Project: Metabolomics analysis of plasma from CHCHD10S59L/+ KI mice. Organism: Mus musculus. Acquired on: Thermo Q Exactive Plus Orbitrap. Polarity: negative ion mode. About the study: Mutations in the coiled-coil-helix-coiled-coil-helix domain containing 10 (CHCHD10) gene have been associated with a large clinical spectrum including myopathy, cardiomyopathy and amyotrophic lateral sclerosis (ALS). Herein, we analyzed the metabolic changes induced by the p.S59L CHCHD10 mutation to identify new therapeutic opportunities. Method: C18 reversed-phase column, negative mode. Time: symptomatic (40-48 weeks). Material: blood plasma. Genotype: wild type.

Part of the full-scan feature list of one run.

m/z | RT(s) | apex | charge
117.918 | 851 | 1.3e6 | -
409.191 | 851 | 1.3e6 | 1
379.159 | 851 | 3.0e6 | 1
511.412 | 852 | 4.2e6 | 1
597.359 | 852 | 3.9e6 | 1
117.918 | 852 | 1.4e6 | -
117.918 | 854 | 1.6e6 | -
117.918 | 856 | 1.6e6 | -
852.562 | 858 | 2.0e6 | 1
117.918 | 860 | 1.3e6 | -
568.363 | 862 | 6.6e7 | 1
636.350 | 862 | 8.7e6 | 1
704.338 | 862 | 2.6e6 | 1
327.291 | 863 | 2.3e6 | 1
355.159 | 865 | 4.9e6 | 1
255.233 | 866 | 5.3e6 | 1
323.221 | 866 | 3.3e6 | 1
391.209 | 866 | 1.8e6 | 1
385.191 | 866 | 1.2e6 | 1
117.918 | 868 | 1.2e6 | -
117.918 | 871 | 1.4e6 | -
594.379 | 873 | 2.0e6 | 1
117.918 | 873 | 1.6e6 | -
117.918 | 875 | 1.3e6 | -
281.249 | 876 | 1.3e7 | 1
349.236 | 876 | 3.2e6 | 1
417.224 | 876 | 1.9e6 | 1
381.174 | 876 | 2.2e6 | 1
411.207 | 876 | 1.2e6 | 1
293.180 | 878 | 1.1e7 | 1
117.918 | 878 | 1.4e6 | -
117.918 | 880 | 1.4e6 | -
117.918 | 884 | 1.6e6 | -
437.307 | 898 | 1.5e6 | 1
117.918 | 904 | 1.3e6 | -
447.135 | 905 | 4.5e6 | -
351.252 | 905 | 1.3e6 | 1
283.265 | 906 | 3.4e6 | 1
383.190 | 906 | 2.3e6 | 1
666.060 | 906 | 1.7e7 | 1
668.065 | 908 | 2.3e6 | -
834.552 | 909 | 2.1e6 | 1
568.363 | 909 | 1.5e6 | 1
832.536 | 917 | 4.0e6 | 1
325.185 | 917 | 3.5e6 | -
818.557 | 933 | 2.2e6 | 1
564.346 | 934 | 1.2e6 | 1
862.583 | 936 | 1.3e6 | 1
860.568 | 945 | 1.6e6 | 1
816.541 | 946 | 1.5e6 | 1
457.373 | 948 | 7.7e6 | 1
337.206 | 955 | 2.1e6 | 1
535.386 | 965 | 1.6e6 | -
519.391 | 984 | 1.7e6 | 1
130.943 | 987 | 3.1e7 | 1
99.925 | 987 | 8.7e6 | -
117.918 | 987 | 4.1e6 | 1
131.943 | 987 | 3.2e6 | 1
115.920 | 987 | 1.4e8 | -
116.920 | 987 | 1.6e7 | 1
113.925 | 987 | 6.9e6 | -
132.922 | 987 | 3.6e6 | -
530.271 | 987 | 3.5e6 | 1
582.511 | 987 | 2.2e6 | 1
128.949 | 987 | 1.3e6 | -
381.232 | 987 | 5.8e6 | 1
549.402 | 987 | 4.3e6 | 1
485.274 | 987 | 3.9e6 | -
144.923 | 987 | 3.3e6 | -
486.280 | 987 | 2.2e6 | 1
425.259 | 987 | 1.7e6 | 1
514.276 | 987 | 1.4e6 | 1
256.156 | 987 | 1.4e6 | 1
